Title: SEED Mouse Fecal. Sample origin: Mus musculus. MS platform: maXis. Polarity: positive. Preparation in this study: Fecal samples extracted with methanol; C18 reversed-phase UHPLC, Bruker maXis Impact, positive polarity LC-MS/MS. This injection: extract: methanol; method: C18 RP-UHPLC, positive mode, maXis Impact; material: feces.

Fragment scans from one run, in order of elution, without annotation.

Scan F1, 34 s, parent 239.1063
119.0494 → 19, 123.0443 → 24, 123.0804 → 15, 136.0766 → 100, 147.0456 → 13, 150.0546 → 28, 162.0549 → 30, 165.0549 → 30, 179.0570 → 31, 224.0913 → 14

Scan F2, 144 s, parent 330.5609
162.0550 → 100, 163.0585 → 10, 202.0179 → 12, 208.0608 → 10, 220.0286 → 6, 238.0398 → 6, 246.0078 → 21, 264.0178 → 18, 268.1922 → 6, 282.0283 → 19

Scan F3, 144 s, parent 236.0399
116.0511 → 10, 144.0444 → 16, 145.0488 → 7, 148.0384 → 6, 162.0545 → 100, 163.0570 → 10, 190.0500 → 6, 200.0050 → 7, 202.0192 → 16, 220.0297 → 9

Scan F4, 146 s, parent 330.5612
162.0552 → 100, 163.0588 → 9, 202.0184 → 14, 208.0598 → 8, 220.0276 → 8, 238.0399 → 9, 246.0078 → 19, 264.0178 → 22, 268.1913 → 10, 282.0288 → 19

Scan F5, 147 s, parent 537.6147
162.0554 → 100, 163.0581 → 8, 190.0495 → 31, 208.0610 → 48, 246.0081 → 24, 264.0192 → 25, 282.0296 → 30, 453.0607 → 73, 454.0627 → 17, 471.0702 → 17

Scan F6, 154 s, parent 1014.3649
207.0069 → 19, 243.1349 → 100, 244.1378 → 17, 257.0427 → 33, 261.1443 → 94, 385.1719 → 32, 563.2529 → 17, 667.2963 → 27, 667.8013 → 15, 897.3914 → 15

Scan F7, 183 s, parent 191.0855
105.0691 → 4, 107.0504 → 6, 128.0501 → 85, 129.0542 → 11, 131.0855 → 6, 132.0453 → 10, 135.0454 → 7, 146.0604 → 100, 147.0614 → 8, 175.0751 → 4

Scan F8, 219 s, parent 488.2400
108.0451 → 9, 120.0809 → 6, 122.0603 → 13, 126.0556 → 9, 138.0555 → 23, 166.0502 → 100, 167.0533 → 10, 170.1182 → 8, 295.1664 → 13, 488.2395 → 21

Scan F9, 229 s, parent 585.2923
120.0813 → 7, 122.0602 → 6, 138.0552 → 12, 166.0503 → 100, 167.0528 → 10, 251.1391 → 6, 295.1660 → 19, 323.1623 → 4, 541.2656 → 8, 585.2915 → 37

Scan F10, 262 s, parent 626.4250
466.2337 → 28, 467.2397 → 22, 468.2477 → 14, 541.0117 → 13, 591.3185 → 9, 592.3190 → 7, 622.0294 → 4, 623.0324 → 100, 624.0350 → 33

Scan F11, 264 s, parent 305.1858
95.0862 → 14, 124.0779 → 14, 131.0021 → 13, 145.0262 → 8, 147.1189 → 9, 151.1141 → 9, 180.1028 → 100, 181.1064 → 10, 182.1190 → 10, 290.2126 → 13

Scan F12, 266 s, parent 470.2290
164.0711 → 5, 259.1081 → 6, 261.1224 → 10, 345.1451 → 100, 346.1499 → 24

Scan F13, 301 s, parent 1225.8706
337.2530 → 7, 355.2644 → 60, 356.2667 → 16, 373.2747 → 100, 374.2771 → 25, 391.2852 → 15, 405.1694 → 4

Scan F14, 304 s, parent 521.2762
133.1015 → 4, 215.1194 → 4, 227.1552 → 6, 328.2036 → 9, 377.0924 → 5, 447.2947 → 74, 448.2982 → 20, 518.3480 → 8, 519.3138 → 100

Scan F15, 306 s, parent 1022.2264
337.2536 → 8, 355.2639 → 67, 356.2672 → 18, 373.2743 → 100, 374.2778 → 27, 375.2812 → 4, 391.2849 → 70, 392.2882 → 19, 817.5828 → 6

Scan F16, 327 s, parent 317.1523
124.0768 → 7, 138.0923 → 7, 180.1021 → 100, 181.1057 → 9, 204.0337 → 28, 206.0496 → 23, 222.0433 → 23, 224.0584 → 12, 240.0540 → 18, 242.0686 → 7

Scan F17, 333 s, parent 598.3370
146.0603 → 5, 162.0551 → 100, 163.0583 → 9, 190.0500 → 43, 191.0523 → 5, 208.0607 → 63, 209.0637 → 7, 355.2626 → 5

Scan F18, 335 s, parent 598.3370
162.0552 → 100, 163.0583 → 10, 190.0500 → 40, 191.0536 → 5, 208.0606 → 49, 209.0645 → 6, 355.2629 → 5

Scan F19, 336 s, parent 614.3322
123.0424 → 7, 162.0553 → 100, 163.0596 → 10, 190.0503 → 5, 206.0437 → 24, 208.0608 → 6, 224.0555 → 11, 299.1377 → 5, 355.2646 → 34, 356.2657 → 12

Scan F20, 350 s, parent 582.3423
146.0602 → 100, 147.0632 → 11, 162.0553 → 19, 174.0555 → 57, 175.0584 → 7, 190.0503 → 8, 192.0657 → 57, 193.0685 → 7, 208.0611 → 10, 355.2644 → 8

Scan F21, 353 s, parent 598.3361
162.0550 → 100, 163.0582 → 10, 190.0500 → 49, 191.0530 → 5, 208.0604 → 77, 209.0636 → 9, 355.2630 → 46, 356.2662 → 13

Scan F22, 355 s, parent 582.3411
146.0603 → 66, 162.0550 → 100, 163.0591 → 10, 174.0546 → 41, 190.0502 → 42, 192.0657 → 42, 208.0604 → 61, 355.2627 → 67, 356.2663 → 16, 357.2770 → 7

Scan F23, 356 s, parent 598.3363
162.0550 → 100, 163.0582 → 10, 190.0499 → 46, 191.0532 → 5, 208.0603 → 68, 209.0638 → 8, 355.2628 → 48, 356.2658 → 13

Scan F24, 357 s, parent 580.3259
146.0597 → 100, 147.0628 → 8, 162.0550 → 43, 174.0549 → 53, 190.0501 → 15, 192.0654 → 64, 208.0609 → 23, 337.2514 → 6, 355.2626 → 40, 356.2671 → 9

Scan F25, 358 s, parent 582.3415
146.0604 → 100, 147.0636 → 10, 162.0555 → 20, 174.0552 → 58, 175.0580 → 7, 190.0501 → 8, 192.0655 → 58, 193.0689 → 8, 208.0611 → 11, 355.2627 → 9

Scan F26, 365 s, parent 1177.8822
339.2681 → 11, 357.2789 → 100, 358.2818 → 45, 359.2848 → 6, 375.2889 → 31, 376.2923 → 8, 767.5797 → 5, 785.5901 → 25, 786.5936 → 14

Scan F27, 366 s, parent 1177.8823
339.2684 → 6, 357.2788 → 100, 358.2822 → 26, 375.2890 → 17, 376.2925 → 4, 785.5902 → 11, 786.5933 → 6

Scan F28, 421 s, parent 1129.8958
341.2839 → 14, 359.2938 → 100, 360.2967 → 26

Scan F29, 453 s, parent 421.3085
97.0649 → 15, 123.0423 → 17, 123.0813 → 12, 139.0749 → 11, 165.0899 → 100, 166.0935 → 11, 177.0888 → 18, 205.1238 → 15, 293.1365 → 10, 419.3114 → 22

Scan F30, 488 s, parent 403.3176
107.0864 → 11, 109.0635 → 11, 123.0409 → 21, 123.0780 → 11, 137.0580 → 11, 137.0970 → 12, 203.0699 → 13, 271.1103 → 12, 401.3045 → 14, 403.3162 → 100

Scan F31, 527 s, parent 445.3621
123.0411 → 15, 165.0917 → 8, 181.0803 → 8, 195.0983 → 6, 197.0786 → 9, 209.0768 → 7, 255.1198 → 11, 443.2185 → 7, 443.3398 → 8, 445.3612 → 100

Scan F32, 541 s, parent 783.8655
117.0899 → 7, 123.0404 → 7, 175.1314 → 5, 438.2850 → 5, 447.2873 → 5, 467.3062 → 8, 496.3299 → 6, 563.3723 → 5, 737.4962 → 5, 783.8646 → 100

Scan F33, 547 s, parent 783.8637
115.0743 → 4, 117.0904 → 7, 123.0414 → 5, 186.1214 → 5, 409.2630 → 5, 438.2835 → 7, 467.3039 → 7, 554.3655 → 5, 780.5128 → 8, 783.8638 → 100

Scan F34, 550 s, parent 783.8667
115.0746 → 5, 117.0906 → 6, 175.1320 → 7, 409.2657 → 5, 438.2833 → 5, 467.3075 → 5, 496.3232 → 5, 679.4517 → 5, 780.5117 → 5, 783.8649 → 100

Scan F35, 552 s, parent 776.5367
117.0900 → 91, 175.1318 → 68, 233.1729 → 60, 389.2488 → 65, 409.2642 → 81, 438.2838 → 96, 447.2893 → 81, 467.3051 → 100, 496.3255 → 71, 525.3452 → 85

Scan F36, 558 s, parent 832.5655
115.0744 → 4, 117.0899 → 6, 123.0409 → 4, 157.1207 → 5, 175.1318 → 6, 186.1224 → 3, 233.1732 → 3, 424.2686 → 4, 447.2900 → 3, 832.5628 → 100

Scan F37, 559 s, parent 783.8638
117.0897 → 9, 133.0850 → 5, 175.1320 → 8, 409.2609 → 5, 438.2852 → 7, 447.2901 → 6, 467.3029 → 5, 496.3235 → 7, 780.5079 → 7, 783.8641 → 100

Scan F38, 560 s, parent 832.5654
99.0791 → 4, 115.0752 → 4, 117.0900 → 9, 123.0408 → 6, 157.1223 → 4, 175.1318 → 7, 255.1184 → 3, 496.3257 → 3, 540.3483 → 4, 832.5621 → 100

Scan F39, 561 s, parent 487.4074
123.0412 → 16, 123.0793 → 9, 137.0560 → 9, 193.0810 → 6, 197.0754 → 8, 209.0777 → 10, 255.1183 → 9, 283.1118 → 5, 485.3933 → 17, 487.4079 → 100

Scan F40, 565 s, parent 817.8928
99.0805 → 4, 117.0893 → 9, 157.1208 → 5, 175.1322 → 10, 233.1739 → 7, 489.3159 → 4, 496.3216 → 4, 815.5532 → 7, 816.0532 → 5, 817.8854 → 100

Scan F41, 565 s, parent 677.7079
115.0745 → 16, 117.0906 → 29, 123.0401 → 21, 137.0566 → 17, 181.0824 → 17, 209.0747 → 16, 329.1549 → 21, 674.1043 → 15, 675.5139 → 20, 677.6981 → 100

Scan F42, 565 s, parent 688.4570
117.0902 → 19, 123.0410 → 26, 137.0570 → 19, 193.0816 → 16, 195.0981 → 17, 197.0764 → 20, 255.1174 → 26, 329.1546 → 24, 385.1820 → 17, 688.4527 → 100

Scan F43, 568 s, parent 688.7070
117.0887 → 14, 123.0418 → 21, 137.0565 → 14, 181.0814 → 14, 193.0822 → 12, 195.0977 → 13, 197.0779 → 17, 255.1200 → 15, 329.1548 → 21, 688.7051 → 100

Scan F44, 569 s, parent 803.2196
117.0901 → 16, 157.1213 → 8, 175.1321 → 11, 233.1728 → 7, 447.2896 → 7, 505.3298 → 7, 737.4990 → 6, 795.5368 → 6, 800.5217 → 9, 803.2115 → 100

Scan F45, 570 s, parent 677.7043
117.0904 → 16, 123.0405 → 23, 137.0577 → 17, 175.1308 → 15, 181.0827 → 12, 197.0772 → 16, 255.1179 → 11, 329.1542 → 17, 675.5150 → 16, 677.6989 → 100

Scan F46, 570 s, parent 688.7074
117.0914 → 16, 123.0411 → 18, 137.0557 → 13, 175.1316 → 10, 181.0809 → 16, 197.0779 → 12, 255.1189 → 18, 329.1561 → 22, 385.1816 → 10, 688.7063 → 100

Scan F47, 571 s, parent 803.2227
117.0902 → 12, 157.1218 → 6, 175.1328 → 10, 438.2848 → 6, 447.2915 → 8, 621.4143 → 6, 800.1860 → 8, 800.5208 → 9, 800.8547 → 8, 803.2128 → 100

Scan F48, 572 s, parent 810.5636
117.0907 → 100, 175.1318 → 74, 233.1755 → 51, 389.2463 → 46, 409.2635 → 47, 431.2771 → 56, 447.2903 → 46, 460.3007 → 50, 489.3198 → 57, 496.3260 → 47

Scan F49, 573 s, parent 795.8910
117.0907 → 100, 175.1323 → 63, 389.2496 → 40, 409.2647 → 55, 438.2845 → 61, 447.2911 → 54, 467.3066 → 86, 496.3298 → 69, 525.3494 → 43, 554.3694 → 43

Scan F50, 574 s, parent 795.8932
117.0910 → 100, 175.1331 → 74, 389.2484 → 54, 409.2667 → 62, 438.2869 → 87, 447.2919 → 55, 467.3063 → 83, 496.3282 → 82, 525.3501 → 74, 554.3713 → 56

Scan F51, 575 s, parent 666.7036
117.0918 → 19, 123.0419 → 19, 137.0567 → 17, 197.0790 → 25, 329.1582 → 14, 663.4365 → 25, 663.7715 → 28, 664.1057 → 21, 664.4341 → 19, 666.6979 → 100

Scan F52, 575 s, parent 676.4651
117.0912 → 72, 123.0416 → 79, 181.0848 → 89, 195.0984 → 67, 197.0783 → 66, 209.0784 → 69, 255.1198 → 71, 329.1569 → 100, 369.1870 → 71, 673.5136 → 69

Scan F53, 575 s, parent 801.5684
117.0913 → 91, 175.1329 → 100, 389.2495 → 54, 438.2862 → 65, 447.2934 → 57, 467.3061 → 70, 496.3286 → 65, 505.3320 → 58, 525.3499 → 60, 795.5439 → 64

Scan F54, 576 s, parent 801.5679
117.0916 → 100, 175.1333 → 73, 233.1746 → 68, 380.2469 → 46, 409.2689 → 45, 438.2872 → 69, 467.3082 → 76, 496.3273 → 61, 505.3348 → 47, 795.5428 → 54

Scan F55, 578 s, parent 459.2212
123.0424 → 100, 123.0806 → 26, 137.0576 → 57, 165.0517 → 24, 181.0866 → 28, 183.0652 → 40, 195.1003 → 30, 197.0797 → 46, 255.1201 → 72, 269.1383 → 34

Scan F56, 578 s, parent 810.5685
117.0916 → 100, 175.1338 → 79, 409.2669 → 55, 438.2870 → 54, 460.3009 → 57, 467.3103 → 67, 489.3214 → 58, 496.3289 → 63, 518.3428 → 53, 525.3481 → 61

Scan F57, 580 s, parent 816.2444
115.0762 → 85, 117.0920 → 100, 123.0421 → 75, 175.1335 → 93, 447.2930 → 76, 460.3024 → 83, 467.3097 → 79, 489.3246 → 78, 496.3310 → 74, 547.3643 → 75

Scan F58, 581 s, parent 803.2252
117.0916 → 6, 175.1344 → 5, 409.2679 → 4, 438.2899 → 4, 467.3099 → 4, 496.3304 → 4, 525.3508 → 5, 554.3730 → 3, 795.5472 → 4, 803.2219 → 100

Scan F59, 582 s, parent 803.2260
117.0919 → 4, 175.1346 → 4, 409.2703 → 4, 438.2889 → 4, 467.3095 → 6, 496.3308 → 4, 525.3544 → 3, 737.5033 → 4, 795.5485 → 3, 803.2228 → 100

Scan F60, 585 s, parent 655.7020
117.0933 → 14, 123.0418 → 22, 137.0593 → 17, 175.1330 → 12, 181.0862 → 16, 193.0843 → 12, 209.0808 → 20, 311.1482 → 12, 329.1588 → 11, 655.6961 → 100

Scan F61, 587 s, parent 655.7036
117.0929 → 18, 123.0429 → 23, 137.0586 → 11, 181.0851 → 16, 195.1000 → 11, 237.1120 → 10, 253.1062 → 10, 313.1656 → 12, 329.1591 → 15, 655.6957 → 100

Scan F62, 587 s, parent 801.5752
117.0928 → 61, 389.2549 → 51, 409.2711 → 72, 438.2926 → 85, 447.2966 → 52, 467.3137 → 100, 496.3341 → 71, 525.3570 → 77, 554.3788 → 60, 795.5521 → 61

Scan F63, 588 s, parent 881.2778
99.0812 → 3, 117.0925 → 4, 157.1245 → 3, 175.1356 → 2, 197.0791 → 2, 233.1764 → 2, 409.2745 → 2, 525.3513 → 2, 853.5910 → 2, 881.2758 → 100

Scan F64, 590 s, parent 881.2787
117.0932 → 6, 123.0432 → 3, 175.1359 → 4, 233.1786 → 2, 468.3047 → 3, 525.3564 → 2, 526.3463 → 3, 555.3685 → 2, 583.3975 → 3, 881.2777 → 100

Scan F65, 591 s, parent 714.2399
117.0933 → 12, 123.0440 → 11, 137.0590 → 7, 181.0869 → 9, 197.0815 → 11, 209.0816 → 7, 221.1179 → 7, 237.1145 → 8, 329.1598 → 7, 714.2366 → 100

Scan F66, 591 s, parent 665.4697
123.0438 → 100, 137.0594 → 54, 181.0860 → 85, 195.1003 → 61, 197.0813 → 69, 209.0806 → 54, 237.1118 → 70, 251.1279 → 56, 255.1254 → 72, 329.1591 → 59

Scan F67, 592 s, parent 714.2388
117.0929 → 12, 123.0434 → 17, 133.0886 → 10, 137.0598 → 7, 193.0878 → 7, 197.0823 → 9, 209.0805 → 11, 237.1115 → 10, 329.1591 → 10, 714.2352 → 100

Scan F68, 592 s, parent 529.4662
123.0432 → 11, 137.0595 → 6, 181.0848 → 7, 193.0857 → 6, 195.1027 → 6, 197.0818 → 5, 255.1234 → 5, 527.4041 → 5, 527.4501 → 17, 529.4644 → 100

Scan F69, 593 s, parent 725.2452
117.0925 → 8, 123.0438 → 10, 133.0879 → 9, 137.0594 → 8, 175.1371 → 9, 181.0876 → 7, 193.0866 → 7, 197.0796 → 8, 237.1151 → 7, 725.2417 → 100

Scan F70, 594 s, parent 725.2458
123.0429 → 9, 133.0869 → 7, 137.0583 → 8, 175.1356 → 7, 177.1163 → 7, 195.1022 → 7, 197.0812 → 7, 237.1117 → 7, 329.1613 → 10, 725.2441 → 100

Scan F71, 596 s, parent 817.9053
99.0822 → 4, 117.0933 → 6, 123.0450 → 5, 175.1340 → 3, 389.2574 → 3, 447.2997 → 3, 467.3135 → 5, 496.3350 → 5, 505.3418 → 3, 817.9054 → 100

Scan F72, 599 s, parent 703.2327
117.0927 → 9, 123.0450 → 11, 181.0867 → 7, 195.1009 → 10, 197.0816 → 10, 209.0838 → 7, 329.1599 → 7, 701.4369 → 9, 701.5739 → 9, 703.2303 → 100

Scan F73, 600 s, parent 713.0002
117.0920 → 73, 123.0439 → 100, 137.0609 → 56, 181.0857 → 54, 193.0845 → 52, 195.1013 → 50, 197.0818 → 72, 209.0824 → 59, 255.1251 → 61, 329.1651 → 45

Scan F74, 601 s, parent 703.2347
117.0929 → 13, 123.0442 → 13, 137.0591 → 10, 181.0857 → 10, 197.0798 → 7, 209.0818 → 7, 329.1618 → 8, 701.4393 → 45, 701.5757 → 7, 703.2306 → 100

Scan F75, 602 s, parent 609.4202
123.0431 → 13, 181.0860 → 8, 193.0849 → 6, 197.0813 → 9, 237.1127 → 8, 251.1290 → 6, 323.1483 → 5, 447.2973 → 6, 607.9183 → 9, 609.4182 → 100

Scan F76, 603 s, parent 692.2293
123.0442 → 13, 137.0585 → 9, 193.0872 → 8, 195.1015 → 8, 197.0807 → 11, 255.1269 → 12, 329.1627 → 19, 385.1877 → 12, 387.2058 → 10, 692.2235 → 100

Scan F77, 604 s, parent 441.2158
123.0441 → 100, 137.0593 → 30, 179.0708 → 34, 181.0867 → 35, 193.0861 → 21, 197.0817 → 34, 209.0809 → 29, 237.1138 → 47, 255.1257 → 34, 439.2361 → 23

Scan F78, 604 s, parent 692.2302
117.0927 → 7, 123.0440 → 13, 137.0580 → 8, 181.0878 → 11, 197.0816 → 11, 209.0833 → 8, 211.0988 → 8, 271.1200 → 7, 329.1599 → 14, 692.2234 → 100

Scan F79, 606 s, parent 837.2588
87.0458 → 3, 108.0874 → 4, 115.0771 → 4, 117.0935 → 7, 123.0438 → 3, 157.1252 → 3, 175.1357 → 6, 233.1782 → 4, 467.3148 → 3, 837.2536 → 100

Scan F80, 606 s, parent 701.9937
117.0925 → 68, 123.0434 → 94, 137.0605 → 63, 181.0861 → 71, 195.1028 → 46, 197.0820 → 100, 255.1230 → 63, 329.1610 → 87, 385.1899 → 42, 699.5942 → 66

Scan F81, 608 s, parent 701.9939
117.0936 → 49, 123.0427 → 100, 137.0599 → 61, 175.1380 → 45, 195.1040 → 55, 197.0819 → 65, 209.0824 → 53, 237.1137 → 45, 255.1254 → 48, 699.5717 → 63

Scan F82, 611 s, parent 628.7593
123.0418 → 10, 137.0586 → 9, 181.0839 → 8, 197.0781 → 4, 237.1105 → 5, 255.1229 → 5, 313.1637 → 6, 329.1583 → 8, 447.2922 → 4, 628.7596 → 100

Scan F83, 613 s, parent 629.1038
123.0439 → 9, 137.0601 → 4, 181.0868 → 4, 209.0815 → 4, 329.1634 → 7, 389.2562 → 5, 447.2982 → 4, 563.3840 → 4, 627.5412 → 10, 629.1025 → 100

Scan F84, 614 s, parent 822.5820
117.0930 → 4, 409.2740 → 4, 438.2938 → 4, 467.3176 → 4, 467.8184 → 3, 496.3367 → 4, 525.3569 → 5, 554.3760 → 3, 737.5125 → 3, 822.5778 → 100

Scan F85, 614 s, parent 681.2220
117.0931 → 13, 123.0441 → 15, 137.0595 → 9, 181.0861 → 7, 209.0816 → 6, 677.4670 → 6, 677.8026 → 23, 678.1363 → 17, 678.4664 → 11, 681.2181 → 100

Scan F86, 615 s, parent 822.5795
117.0928 → 5, 175.1352 → 4, 380.2532 → 3, 409.2739 → 3, 438.2949 → 3, 467.3143 → 4, 496.3366 → 4, 525.3555 → 4, 737.5108 → 3, 822.5777 → 100

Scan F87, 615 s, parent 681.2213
117.0935 → 10, 123.0443 → 10, 137.0578 → 6, 175.1371 → 6, 181.0859 → 7, 255.1243 → 10, 677.8020 → 23, 678.1345 → 23, 678.4686 → 12, 681.2178 → 100

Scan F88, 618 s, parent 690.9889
117.0939 → 65, 123.0429 → 88, 181.0868 → 77, 195.1027 → 81, 197.0822 → 81, 223.0978 → 54, 255.1249 → 77, 329.1644 → 100, 385.1936 → 55, 554.3789 → 62

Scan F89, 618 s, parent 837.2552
117.0928 → 3, 467.3153 → 3, 489.3300 → 3, 496.3372 → 3, 554.3784 → 2, 833.5710 → 2, 833.9053 → 5, 834.2357 → 3, 834.5714 → 2, 837.2543 → 100

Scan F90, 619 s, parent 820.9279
117.0936 → 75, 175.1354 → 65, 409.2750 → 60, 438.2941 → 85, 467.3157 → 100, 496.3386 → 82, 525.3596 → 69, 554.3815 → 60, 818.8906 → 64, 819.2259 → 86

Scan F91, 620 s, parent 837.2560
117.0932 → 2, 409.2722 → 2, 438.2950 → 3, 460.3098 → 2, 467.3158 → 3, 496.3391 → 2, 833.5693 → 2, 833.9033 → 4, 834.2386 → 4, 837.2547 → 100

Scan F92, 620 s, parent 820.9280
117.0929 → 59, 409.2732 → 61, 438.2955 → 78, 467.3167 → 100, 496.3380 → 81, 496.8400 → 59, 525.3583 → 72, 554.3781 → 57, 818.8926 → 71, 819.2267 → 85

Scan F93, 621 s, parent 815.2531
117.0936 → 62, 175.1360 → 56, 380.2527 → 76, 409.2745 → 72, 438.2950 → 93, 447.3014 → 62, 467.3158 → 100, 496.3362 → 96, 525.3591 → 88, 554.3787 → 71

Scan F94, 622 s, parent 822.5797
409.2749 → 3, 438.2945 → 4, 467.3161 → 4, 496.3369 → 4, 525.3581 → 4, 554.3810 → 3, 583.4020 → 3, 819.2266 → 4, 819.5585 → 3, 822.5792 → 100

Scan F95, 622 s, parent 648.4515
123.0436 → 6, 137.0608 → 3, 197.0821 → 3, 329.1624 → 6, 409.2747 → 4, 438.2968 → 3, 447.3017 → 4, 563.3854 → 3, 645.5526 → 3, 648.4505 → 100

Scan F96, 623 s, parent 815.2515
117.0933 → 60, 380.2510 → 50, 409.2732 → 78, 438.2948 → 99, 447.2999 → 55, 467.3159 → 100, 496.3373 → 90, 525.3586 → 91, 554.3810 → 70, 583.3994 → 61

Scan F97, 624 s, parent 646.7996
123.0436 → 92, 137.0608 → 75, 255.1257 → 72, 329.1609 → 100, 438.2944 → 66, 447.3002 → 82, 621.4271 → 64, 644.4451 → 74, 644.6923 → 99, 644.9457 → 85

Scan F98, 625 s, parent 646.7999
123.0425 → 62, 137.0607 → 43, 181.0874 → 51, 255.1251 → 55, 329.1632 → 100, 341.1624 → 51, 447.2987 → 71, 644.4431 → 49, 644.6995 → 61, 644.9433 → 76

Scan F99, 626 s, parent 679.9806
117.0936 → 48, 123.0440 → 100, 137.0600 → 52, 181.0869 → 54, 193.0865 → 65, 197.0840 → 54, 211.0970 → 51, 255.1227 → 56, 438.2892 → 47, 678.4440 → 81

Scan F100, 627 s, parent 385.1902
121.0638 → 39, 123.0446 → 68, 137.0601 → 24, 179.1096 → 26, 181.0863 → 34, 183.0662 → 67, 197.0813 → 36, 209.0824 → 23, 237.1146 → 29, 255.1241 → 100
